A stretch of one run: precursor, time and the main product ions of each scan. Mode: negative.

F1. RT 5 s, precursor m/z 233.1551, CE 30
# mz	RelativeIntensity
83.0507	14
96.9706	28
100.9270	9
112.9866	6
116.9218	13
164.9453	8
164.9576	10
186.9471	18
233.1551	1000

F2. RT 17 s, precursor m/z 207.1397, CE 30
# mz	RelativeIntensity
61.9882	73
87.9260	32
103.9213	78
118.9941	118
160.9410	29
160.9481	57
162.9838	442
163.9296	30
186.9994	32
207.1396	1000

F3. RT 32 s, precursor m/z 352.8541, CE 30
# mz	RelativeIntensity
61.9882	1000
64.0055	73
82.8986	71
97.9824	65
103.9213	141
107.9952	70
144.0989	59
146.9395	367
148.9580	97
165.0458	57
202.8839	69
216.9494	128

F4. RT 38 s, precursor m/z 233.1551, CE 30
# mz	RelativeIntensity
83.0507	19
96.9706	31
164.9576	11
186.9470	11
233.1550	1000

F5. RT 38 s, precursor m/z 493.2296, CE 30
# mz	RelativeIntensity
61.9882	1000
69.0017	365
69.0037	577
87.0094	117
157.0854	98
319.3047	94
427.9667	102

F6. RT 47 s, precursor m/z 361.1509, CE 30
# mz	RelativeIntensity
61.9882	1000
87.0094	774
99.0461	837
112.9868	334
191.8551	230
249.1172	186
300.9890	227
350.2495	215

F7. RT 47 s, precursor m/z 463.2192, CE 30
# mz	RelativeIntensity
61.9882	1000
87.0094	237
112.9865	148
145.0513	171
273.1337	265
311.9165	157
394.6826	161
453.8170	151

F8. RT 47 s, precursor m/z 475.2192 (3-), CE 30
# mz	RelativeIntensity
108.0605	755
112.9872	854
116.4546	857
126.0406	790
138.8355	803
169.5529	740
197.6479	739
205.4213	694
244.0304	755
263.1419	786
284.3464	764
301.0227	701
316.3510	698
317.0860	838
324.8559	804
332.2540	818
450.0922	845
453.4306	838
454.6950	713
484.0843	764
533.6861	750
713.9672	976
743.8438	851
1265.8033	1000
1361.9558	920

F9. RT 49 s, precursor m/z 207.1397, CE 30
# mz	RelativeIntensity
61.9882	17
103.9213	40
118.9942	86
139.0022	29
160.9414	21
160.9481	57
162.9838	365
163.0049	18
166.9934	18
186.9998	17
207.1396	1000

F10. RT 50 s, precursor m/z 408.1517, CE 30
# mz	RelativeIntensity
61.9883	1000
112.0000	45
320.0231	47
346.2229	50

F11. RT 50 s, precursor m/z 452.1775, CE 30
# mz	RelativeIntensity
61.9882	1000

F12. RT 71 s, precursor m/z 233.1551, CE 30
# mz	RelativeIntensity
83.0507	18
96.9707	44
100.9270	7
116.9219	8
164.9454	8
164.9578	12
186.9472	10
233.1551	1000

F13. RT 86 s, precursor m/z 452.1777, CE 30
# mz	RelativeIntensity
61.9882	1000
112.9865	57

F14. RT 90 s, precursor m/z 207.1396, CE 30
# mz	RelativeIntensity
103.9213	51
118.9941	99
139.0020	20
160.9479	34
162.9838	477
207.1396	1000

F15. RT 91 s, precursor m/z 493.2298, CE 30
# mz	RelativeIntensity
55.9099	114
61.9882	314
69.0059	331
69.0079	1000
119.1370	123
143.1366	128
162.1599	129
183.8002	126
222.2080	117
390.7292	142

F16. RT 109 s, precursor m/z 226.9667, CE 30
# mz	RelativeIntensity
68.9958	256
97.0669	83
112.9867	851
130.9846	855
131.9852	54
142.9934	66
158.9794	1000
162.9998	54

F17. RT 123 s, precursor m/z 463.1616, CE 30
# mz	RelativeIntensity
57.0343	45
61.9881	62
68.9958	76
69.0172	182
69.0192	216
87.0093	64
94.9260	49
112.9866	273
135.0462	1000
160.8432	79
162.8398	138
264.8173	40
463.1680	62

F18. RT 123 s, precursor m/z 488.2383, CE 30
# mz	RelativeIntensity
61.9881	57
68.9957	499
69.9240	106
112.9867	1000
160.8430	56
162.8399	54

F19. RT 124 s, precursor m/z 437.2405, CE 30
# mz	RelativeIntensity
61.9882	1000
68.9957	188
71.0139	54
87.0094	47
99.0463	69
112.9867	441
160.8428	42
162.8400	183
272.9955	129

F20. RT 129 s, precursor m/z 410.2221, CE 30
# mz	RelativeIntensity
59.9831	100
61.9882	1000
72.9040	103
84.1075	102
112.9867	658
121.9537	111
160.8432	135
173.9371	102
238.2614	105
271.2702	115

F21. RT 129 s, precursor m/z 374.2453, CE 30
# mz	RelativeIntensity
374.1956	6
374.2452	1000
374.2946	6

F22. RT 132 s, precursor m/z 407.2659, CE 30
# mz	RelativeIntensity
57.0344	44
61.9882	67
68.9958	361
99.0464	53
112.9867	1000
287.2230	423

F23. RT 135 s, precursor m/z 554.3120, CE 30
# mz	RelativeIntensity
61.9882	255
69.0365	125
254.8053	165
269.2126	1000
283.2739	146
285.0263	151
293.0680	139
296.2009	134

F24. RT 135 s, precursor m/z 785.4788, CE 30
# mz	RelativeIntensity
88.0634	840
125.8585	798
132.9024	818
387.9085	854
457.7997	870
561.8395	953
607.0806	1000
669.8365	845

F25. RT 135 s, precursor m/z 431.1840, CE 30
# mz	RelativeIntensity
112.9867	120
135.0323	1000
355.1693	110
385.1802	83
431.1841	64

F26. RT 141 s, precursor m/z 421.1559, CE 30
# mz	RelativeIntensity
61.9883	1000
94.8933	179
97.0668	211
135.8521	175
184.8979	197
250.3050	194
303.0967	193
317.1712	367
374.2461	865
385.1825	187
419.1774	214

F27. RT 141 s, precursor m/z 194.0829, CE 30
# mz	RelativeIntensity
69.0022	14
92.9299	19
130.9935	226
194.0829	1000

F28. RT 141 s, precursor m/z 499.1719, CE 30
# mz	RelativeIntensity
68.9958	231
112.9867	1000

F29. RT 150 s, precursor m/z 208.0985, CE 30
# mz	RelativeIntensity
87.9261	5
103.9214	14
125.0030	19
145.0092	27
163.9872	6
208.0985	1000

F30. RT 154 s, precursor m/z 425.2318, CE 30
# mz	RelativeIntensity
58.9556	625
61.9882	875
68.9958	712
87.0093	884
99.0461	711
112.9867	1000
147.8760	620
408.8450	798

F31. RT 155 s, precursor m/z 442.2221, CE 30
# mz	RelativeIntensity
53.9241	54
61.9882	1000
112.9868	277
133.9644	53
142.9921	69
156.9492	54
198.1931	51
213.2484	53
280.1571	57
297.0668	56
332.7145	60
357.0100	62
372.2791	58

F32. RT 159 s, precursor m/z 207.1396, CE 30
# mz	RelativeIntensity
69.9718	38
118.9940	95
162.9838	429
163.0049	66
166.9935	29
186.9996	35
207.1396	1000

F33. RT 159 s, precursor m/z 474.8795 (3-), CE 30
# mz	RelativeIntensity
107.9957	521
112.9867	1000
115.2193	491
129.3290	448
156.8074	414
175.7384	479
219.2756	432
277.1444	512
341.2487	589
434.4026	491
439.2849	849
457.2943	657
1056.5990	567
1327.8665	617

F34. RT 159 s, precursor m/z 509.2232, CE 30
# mz	RelativeIntensity
58.0311	177
61.9882	701
68.9787	1000
68.9807	755
82.0931	136
87.0093	172
94.0734	145
97.0669	169
103.0745	173
196.2345	135
199.9321	180
202.0999	163
241.0135	154
351.8654	163

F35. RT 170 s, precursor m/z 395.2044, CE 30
# mz	RelativeIntensity
61.9882	1000
68.8984	98
68.9004	307
174.9569	71
312.7840	41
330.9803	65

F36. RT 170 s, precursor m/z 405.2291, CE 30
# mz	RelativeIntensity
61.9883	511
65.9230	213
75.9644	195
89.0767	244
112.9866	1000
173.0961	210
255.1395	210
260.9959	251
265.0915	272
278.0800	198
298.1213	254
350.1720	216
362.3367	198
374.2875	231
402.0586	213

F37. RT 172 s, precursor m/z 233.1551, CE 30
# mz	RelativeIntensity
83.0507	12
96.9706	21
100.9269	6
112.9865	6
116.9219	6
120.0465	9
164.9579	7
186.9477	5
233.1550	1000

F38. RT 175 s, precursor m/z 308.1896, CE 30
# mz	RelativeIntensity
57.9919	94
59.0136	94
61.9883	1000
65.9558	94
96.9610	151
104.9548	129
105.9216	89
204.9898	792
210.0188	94
224.9961	388
247.2074	387
265.2173	448

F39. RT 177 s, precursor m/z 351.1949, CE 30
# mz	RelativeIntensity
61.9882	1000
73.9389	99
108.0894	99
110.9739	96
182.8375	90
193.0549	431
213.1084	90
226.9944	219
246.9999	222
252.8013	91
264.9003	100
290.9427	100
315.2150	91
348.7946	104

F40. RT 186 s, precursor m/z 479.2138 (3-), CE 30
# mz	RelativeIntensity
109.5527	208
118.1643	184
121.6099	184
128.4757	201
134.0569	213
188.2532	214
195.9155	209
253.2183	398
254.2212	1000
263.1482	215
449.6674	222
561.5589	259
726.3692	264
877.0119	261
1072.5052	258
1188.8282	231
1255.5786	254
1291.9762	232
1322.9064	251

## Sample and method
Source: Homo sapiens
Acquired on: Thermo Q Exactive Orbitrap
Extract: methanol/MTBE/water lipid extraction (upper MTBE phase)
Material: pancreatic cancer cells
Strain: MiaPaCa-2
Sample: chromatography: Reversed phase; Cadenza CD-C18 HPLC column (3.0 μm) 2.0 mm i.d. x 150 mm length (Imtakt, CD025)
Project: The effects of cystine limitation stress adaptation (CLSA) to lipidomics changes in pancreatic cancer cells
